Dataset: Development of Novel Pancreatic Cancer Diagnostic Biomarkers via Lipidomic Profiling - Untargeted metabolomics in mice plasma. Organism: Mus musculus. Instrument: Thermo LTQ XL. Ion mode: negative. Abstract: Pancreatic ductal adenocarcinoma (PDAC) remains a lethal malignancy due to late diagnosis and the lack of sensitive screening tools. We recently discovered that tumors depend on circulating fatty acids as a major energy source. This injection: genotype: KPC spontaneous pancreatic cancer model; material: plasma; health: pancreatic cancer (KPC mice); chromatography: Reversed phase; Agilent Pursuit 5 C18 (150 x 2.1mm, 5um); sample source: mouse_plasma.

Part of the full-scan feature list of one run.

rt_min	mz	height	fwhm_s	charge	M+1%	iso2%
6.89	175.0	1.0e5	16	-	-	-
6.89	762.5	8.1e4	6	1	47	-
6.89	207.0	3.6e4	16	-	-	-
6.89	115.3	3.2e4	12	-	-	-
6.89	153.0	2.4e4	19	-	-	-
6.91	250.1	6.6e4	74	-	-	-
6.92	356.3	4.5e4	5	-	-	-
6.92	661.4	2.3e4	3	-	-	-
6.94	582.5	1.0e5	6	1	43	-
6.94	171.0	1.5e4	16	-	-	-
6.96	826.6	7.0e4	8	1	50	-
7.00	451.3	1.3e4	4	-	-	-
7.01	738.5	3.7e4	6	1	48	-
7.06	103.0	1.5e5	20	-	-	-
7.06	111.0	5.5e4	26	-	-	-
7.10	802.6	8.3e4	11	1	46	-
7.13	764.5	1.6e4	4	-	-	-
7.18	714.5	4.5e4	7	-	-	-
7.21	243.2	1.4e4	4	-	-	-
7.25	207.0	4.9e4	3	-	-	-
7.26	187.0	1.4e5	5	-	-	-
7.26	175.0	1.2e5	5	-	-	-
7.27	828.6	5.9e4	7	-	-	-
7.29	193.0	9.0e4	3	-	-	-
7.30	173.0	4.3e5	7	-	-	-
7.30	746.5	1.5e5	7	1	43	-
7.30	160.9	7.5e4	3	-	-	-
7.33	115.3	1.7e5	6	-	-	-
7.33	740.5	1.2e5	5	-	-	-
7.34	495.3	5.3e5	9	1	33	-
7.34	772.5	2.2e5	6	-	-	-
7.34	113.0	2.0e5	9	-	-	-
7.34	411.4	1.7e5	5	-	-	-
7.34	439.4	1.3e5	10	-	-	-
7.34	229.2	1.1e5	4	-	-	-
7.34	243.2	1.1e5	6	-	-	-
7.35	215.0	9.3e4	7	-	-	-
7.39	469.3	6.9e5	9	1	31	-
7.39	299.3	1.7e5	12	-	-	-
7.39	77.2	1.6e5	10	-	-	-
7.39	313.3	1.5e5	11	-	-	-
7.39	383.4	1.3e5	5	-	-	-
7.40	722.5	2.1e6	5	1	41	10
7.40	115.3	2.6e5	6	-	-	-
7.40	303.2	2.4e5	5	-	-	-
7.40	145.9	2.2e5	9	-	-	-
7.40	77.2	1.8e5	3	-	-	-
7.40	93.4	1.8e5	10	-	-	-
7.40	285.2	1.4e5	12	-	-	-
7.40	327.3	1.4e5	11	-	-	-
7.40	103.0	1.3e5	6	-	-	-
7.40	271.2	1.3e5	11	-	-	-
7.40	355.3	1.3e5	11	-	-	-
7.40	257.2	1.2e5	12	-	-	-
7.40	341.3	1.2e5	11	-	-	-
7.40	453.4	1.2e5	10	-	-	-
7.43	748.5	4.8e5	5	1	51	-
7.44	115.3	2.4e5	8	-	-	-
7.46	515.4	1.8e5	5	-	-	-
7.46	160.9	7.7e4	4	-	-	-
7.47	193.0	7.5e4	3	-	-	-
7.51	229.2	2.9e4	7	-	-	-
7.56	187.1	2.3e4	6	-	-	-
7.60	816.6	3.2e4	5	-	-	-
7.62	138.0	2.4e4	40	-	-	-
7.68	778.6	2.6e4	5	-	-	-
7.69	878.6	2.6e4	6	-	-	-
7.70	171.0	1.7e4	29	-	-	-
7.75	175.0	8.6e4	24	-	-	-
7.75	145.0	1.7e4	15	-	-	-
7.76	790.5	1.7e4	4	-	-	-
7.80	804.6	7.9e4	8	1	42	-
7.80	93.4	1.7e4	6	-	-	-
7.81	207.0	3.7e4	23	-	-	-
7.91	572.4	1.8e4	5	-	-	-
7.93	854.6	5.0e4	10	1	47	-
7.96	145.0	1.3e4	4	-	-	-
7.96	303.2	1.3e4	4	-	-	-
7.98	766.5	6.4e4	7	1	44	-
8.14	103.0	1.8e5	32	-	-	-
8.14	742.5	5.1e4	10	1	45	-
8.15	153.0	1.9e4	29	-	-	-
8.18	207.0	4.1e4	6	-	-	-
8.19	187.0	1.2e5	8	-	-	-
8.19	175.0	1.0e5	7	-	-	-
8.20	830.6	8.8e4	22	1	50	-
8.20	495.3	3.0e4	14	-	-	-
8.23	774.5	3.9e4	7	-	-	-
8.23	201.0	2.6e4	5	-	-	-
8.32	239.1	2.6e4	79	-	-	-
8.32	313.3	2.4e4	4	-	-	-
8.33	113.0	1.5e5	8	-	-	-
8.33	157.0	3.8e4	7	-	-	-
8.33	229.2	3.6e4	9	-	-	-
8.33	187.1	3.4e4	9	-	-	-
8.33	138.0	3.1e4	50	-	-	-
8.33	115.3	3.0e4	2	-	-	-
8.33	299.3	2.7e4	35	-	-	-
8.34	271.2	2.7e4	34	-	-	-
8.34	285.2	2.6e4	12	-	-	-
8.34	145.1	2.5e4	5	-	-	-
8.34	93.4	2.4e4	5	-	-	-
8.34	669.6	2.4e4	5	-	-	-
8.47	750.5	6.8e4	8	1	48	-
8.48	173.0	3.2e5	63	-	-	-
8.48	856.6	5.0e4	14	1	50	-
8.48	193.0	4.3e4	24	-	-	-
8.48	160.9	4.1e4	18	-	-	-
8.48	103.0	3.9e4	10	-	-	-
8.48	776.6	2.3e4	2	-	-	-
8.51	201.1	3.3e4	17	-	-	-
8.52	543.5	7.5e4	8	-	-	-
8.55	609.6	4.0e4	6	-	-	-
8.59	852.7	3.3e4	5	-	-	-
8.59	93.4	3.1e4	4	-	-	-
8.62	115.3	4.6e4	16	-	-	-
8.62	257.2	3.2e4	43	-	-	-
8.66	249.0	4.6e4	19	-	-	-
8.66	139.0	3.5e4	39	-	-	-
8.66	241.1	2.9e4	18	-	-	-
8.67	113.0	2.5e5	23	-	-	-
8.67	155.0	2.8e4	20	-	-	-
8.68	145.9	3.8e4	66	-	-	-
8.68	181.0	3.6e4	18	-	-	-
8.68	726.5	3.3e4	6	-	-	-
8.68	229.1	3.2e4	37	-	-	-
8.68	285.2	2.5e4	24	-	-	-
8.76	250.1	8.5e4	195	-	-	-
8.76	173.1	5.9e4	109	-	-	-
8.76	157.0	5.7e4	26	-	-	-
8.76	229.2	3.7e4	26	-	-	-
8.76	159.1	2.9e4	13	-	-	-
8.82	127.0	2.6e4	17	-	-	-
8.83	187.1	3.8e4	24	-	-	-
8.83	243.2	3.1e4	43	-	-	-
8.83	199.0	2.8e4	28	-	-	-
8.86	145.1	2.8e4	24	-	-	-
8.91	159.0	2.8e4	21	-	-	-
8.98	111.0	6.1e4	108	-	-	-
8.98	103.0	3.8e4	13	-	-	-
8.98	193.0	3.5e4	20	-	-	-
9.01	832.6	8.5e4	12	1	51	-
9.02	527.4	4.4e4	8	-	-	-
9.05	175.0	4.3e4	24	-	-	-
9.05	160.9	3.6e4	21	-	-	-
9.05	201.1	3.1e4	37	-	-	-
9.06	153.0	2.1e4	5	-	-	-
9.08	239.1	2.5e4	16	-	-	-
9.10	77.2	2.7e4	22	-	-	-
9.10	93.4	2.4e4	13	-	-	-
9.18	131.1	2.3e4	6	-	-	-
9.19	855.7	4.1e4	13	-	-	-
9.19	229.1	2.9e4	14	-	-	-
9.25	145.1	2.3e4	23	-	-	-
9.34	229.1	3.6e4	21	-	-	-
9.44	243.2	3.8e4	36	-	-	-
9.44	299.3	3.5e4	31	-	-	-
9.46	690.6	4.0e4	7	-	-	-
9.52	187.1	3.6e4	24	-	-	-
9.52	201.1	3.2e4	28	-	-	-
9.56	285.2	3.6e4	29	-	-	-
9.56	271.2	3.5e4	26	-	-	-
9.57	145.9	3.6e4	20	-	-	-
9.59	77.2	3.2e4	7	-	-	-
9.59	313.3	3.0e4	22	-	-	-
9.60	527.4	8.6e4	9	-	-	-
9.65	828.6	8.1e4	10	-	-	-
9.67	684.6	1.6e5	10	1	43	-
9.68	854.7	1.7e5	10	1	61	-
9.68	710.6	1.6e5	8	1	46	-
9.68	145.9	7.7e4	12	-	-	-
9.71	115.3	6.8e4	8	-	-	-
9.75	229.1	4.2e4	27	-	-	-
9.82	299.3	4.3e4	34	-	-	-
9.82	341.3	3.4e4	6	-	-	-
9.84	187.1	3.6e4	10	-	-	-
9.85	139.0	6.9e4	55	-	-	-
9.85	215.1	5.9e4	5	-	-	-
9.85	243.2	5.1e4	32	-	-	-
9.85	229.2	5.0e4	11	-	-	-
9.85	285.2	4.9e4	32	-	-	-
9.85	257.2	4.7e4	64	-	-	-
9.85	271.2	4.5e4	33	-	-	-
9.85	313.3	4.2e4	31	-	-	-
9.85	327.3	4.1e4	26	-	-	-
9.85	201.1	3.4e4	33	-	-	-
9.90	571.5	1.9e5	10	1	39	-
9.97	103.0	4.1e4	19	-	-	-
9.97	229.1	3.8e4	30	-	-	-
9.97	384.9	3.4e4	15	-	-	-
10.02	249.0	1.9e5	43	-	-	-
10.02	181.0	1.1e5	50	-	-	-
10.02	316.9	1.0e5	41	-	-	-
10.02	229.2	3.6e4	5	-	-	-
10.02	238.9	3.1e4	10	-	-	-
10.05	155.0	5.6e4	58	-	-	-
10.09	157.0	5.8e4	64	-	-	-
10.11	113.0	5.2e5	60	-	-	-
10.17	229.2	3.1e4	9	-	-	-
10.21	187.1	3.1e4	3	-	-	-
10.25	115.3	4.3e4	8	-	-	-
10.25	77.2	2.9e4	20	-	-	-
10.25	93.4	2.7e4	19	-	-	-
10.33	111.0	4.3e4	81	-	-	-
10.34	115.3	2.7e4	6	-	-	-
10.34	831.7	2.0e4	9	-	-	-
10.35	187.0	4.3e4	44	-	-	-
10.36	857.7	9.2e4	15	1	65	-
10.47	698.6	9.4e4	9	1	50	-
10.47	641.6	6.3e4	12	-	-	-
10.47	138.0	2.4e4	6	-	-	-
10.48	229.1	3.1e4	4	-	-	-
10.54	229.1	3.8e4	10	-	-	-
10.54	201.1	3.2e4	13	-	-	-
10.54	313.3	3.0e4	8	-	-	-
10.62	285.2	3.7e4	13	-	-	-
10.62	299.3	3.5e4	11	-	-	-
10.64	229.1	3.4e4	42	-	-	-
10.67	666.6	1.0e5	11	1	47	-
10.67	187.1	3.1e4	50	-	-	-
10.77	692.6	1.9e5	13	1	48	-
10.77	682.6	4.4e4	11	-	-	-
10.77	201.1	2.5e4	13	-	-	-
10.93	229.2	2.9e4	8	-	-	-
10.95	306.9	3.0e4	25	-	-	-
11.23	299.3	3.6e4	58	-	-	-
11.24	201.1	2.5e4	10	-	-	-
11.32	77.2	2.7e4	10	-	-	-
11.33	856.7	4.3e4	9	-	-	-
11.33	257.2	3.8e4	80	-	-	-
11.33	229.2	3.6e4	32	-	-	-
11.33	313.3	3.5e4	47	-	-	-
11.33	668.6	3.5e4	6	-	-	-
11.33	327.3	3.1e4	30	-	-	-
11.35	243.2	3.6e4	137	-	-	-
11.40	712.6	1.0e5	11	1	50	-
11.40	115.3	4.0e4	29	-	-	-
11.40	146.0	3.5e4	15	-	-	-
11.46	229.1	3.3e4	103	-	-	-
11.46	327.3	2.4e4	10	-	-	-
11.47	285.2	3.7e4	89	-	-	-
11.54	201.1	2.7e4	7	-	-	-
11.62	680.6	9.6e4	13	1	49	-
11.74	145.9	3.4e4	24	-	-	-
11.77	599.5	3.1e5	11	1	45	-
11.99	299.3	3.1e4	9	-	-	-
12.02	271.2	2.8e4	13	-	-	-
12.11	146.0	2.8e4	5	-	-	-
12.12	157.0	7.5e4	93	-	-	-
12.12	306.9	4.2e4	50	-	-	-
12.12	115.3	3.5e4	23	-	-	-
12.12	141.0	3.1e4	14	-	-	-
12.13	271.2	2.7e4	8	-	-	-
12.18	175.0	3.9e4	118	-	-	-
12.18	187.0	3.6e4	39	-	-	-
12.18	127.0	3.1e4	33	-	-	-
12.29	138.0	2.4e4	11	-	-	-
12.32	145.9	2.9e4	8	-	-	-
12.43	613.5	3.3e4	14	-	-	-
12.45	229.2	3.8e4	5	-	-	-
12.45	257.2	3.2e4	53	-	-	-
12.45	285.2	3.1e4	24	-	-	-
12.45	271.2	3.0e4	20	-	-	-
12.45	201.1	2.8e4	18	-	-	-
12.53	299.3	2.8e4	21	-	-	-
12.54	669.6	4.2e4	17	-	-	-
12.75	695.6	8.0e4	15	-	-	-
12.75	684.6	4.8e4	15	-	-	-
12.80	694.6	1.8e5	15	-	-	-
12.88	187.0	2.2e4	5	-	-	-
13.04	115.3	2.1e4	9	-	-	-
13.13	187.0	1.9e4	8	-	-	-
13.31	229.1	2.4e4	57	-	-	-
13.61	257.2	3.1e4	183	-	-	-
13.61	327.3	2.1e4	10	-	-	-
13.64	271.2	2.4e4	73	-	-	-
14.16	285.2	3.2e4	248	-	-	-
14.16	243.2	2.6e4	89	-	-	-
14.23	115.3	4.0e4	6	-	-	-
14.27	627.6	1.6e5	13	1	44	-
14.27	452.9	2.8e4	8	-	-	-
14.27	299.3	2.8e4	227	-	-	-
14.31	173.1	2.5e4	19	-	-	-
14.35	175.0	2.0e4	11	-	-	-
14.51	187.0	1.7e4	10	-	-	-
14.54	115.3	2.6e4	19	-	-	-
14.71	243.2	2.4e4	73	-	-	-
14.78	271.2	2.6e4	84	-	-	-
14.79	229.1	2.7e4	63	-	-	-
14.92	115.3	2.8e4	15	-	-	-
15.03	452.9	2.2e4	4	-	-	-
15.10	173.1	2.6e4	12	-	-	-
15.23	115.3	3.2e4	28	-	-	-
15.23	313.3	2.6e4	15	-	-	-
15.37	229.1	2.3e4	36	-	-	-
15.38	173.1	2.6e4	20	-	-	-
15.51	452.9	2.6e4	31	-	-	-
15.74	243.2	2.2e4	13	-	-	-
15.79	271.2	2.5e4	37	-	-	-
15.79	313.3	2.4e4	7	-	-	-
15.91	229.1	2.5e4	33	-	-	-
16.17	229.1	2.3e4	59	-	-	-
16.24	452.9	2.5e4	7	-	-	-
16.36	115.3	2.9e4	36	-	-	-
16.36	243.0	2.4e4	41	-	-	-
16.36	243.2	2.1e4	11	-	-	-
16.56	271.2	2.0e4	7	-	-	-
16.58	243.2	1.8e4	4	-	-	-
16.61	257.2	2.4e4	66	-	-	-
16.79	299.3	2.1e4	5	-	-	-
16.87	243.2	2.2e4	20	-	-	-
16.99	115.3	2.4e4	8	-	-	-
16.99	299.3	2.0e4	5	-	-	-
17.06	139.0	1.1e5	36	-	-	-
17.15	97.0	3.4e4	35	-	-	-
17.27	219.0	2.9e4	15	-	-	-
17.33	229.0	2.8e4	22	-	-	-
17.48	238.9	8.7e4	36	-	-	-
17.48	306.9	7.3e4	33	-	-	-
17.48	130.0	5.4e4	21	-	-	-
17.49	316.9	7.1e5	15	-	-	-
17.49	384.9	2.7e5	15	-	-	-
17.49	452.9	1.2e5	13	-	-	-
17.51	159.0	4.6e4	12	-	-	-
17.52	129.0	1.2e5	16	-	-	-
17.52	141.0	4.7e4	10	-	-	-
17.55	113.0	1.7e6	18	-	-	-
17.55	249.0	1.1e6	16	-	-	-
17.55	181.0	5.4e5	16	-	-	-
17.55	155.0	3.3e5	14	-	-	-
17.61	378.9	1.3e5	14	-	-	-
17.64	159.0	3.3e5	7	-	-	-
17.64	310.9	1.9e5	15	-	-	-
17.64	295.0	9.6e4	10	-	-	-
17.64	103.0	8.1e4	53	-	-	-
17.68	242.9	4.5e5	19	-	-	-
17.68	227.0	2.2e5	15	-	-	-
17.68	269.0	7.1e4	6	-	-	-
17.74	175.0	1.5e6	14	-	-	-
17.74	159.0	4.6e5	9	-	-	-
17.74	304.9	3.7e5	9	-	-	-
17.74	161.0	2.8e5	12	-	-	-
17.74	189.0	2.5e5	12	-	-	-
17.74	288.9	2.4e5	8	-	-	-
17.74	164.9	1.1e5	23	-	-	-
17.74	262.9	1.1e5	9	-	-	-
17.74	173.0	7.6e4	23	-	-	-
17.74	147.0	6.8e4	8	-	-	-
17.74	145.0	6.8e4	7	-	-	-
17.74	131.0	5.7e4	4	-	-	-
17.80	139.0	6.6e4	37	-	-	-
17.80	378.9	4.7e4	7	-	-	-
17.95	238.9	3.7e4	112	-	-	-
18.17	147.0	2.6e4	8	-	-	-
18.69	254.9	2.6e4	15	-	-	-
18.70	378.9	2.7e4	6	-	-	-
19.00	378.9	3.6e4	15	-	-	-
19.50	254.9	2.4e4	5	-	-	-
19.67	130.0	2.5e4	17	-	-	-
19.71	254.9	2.6e4	9	-	-	-
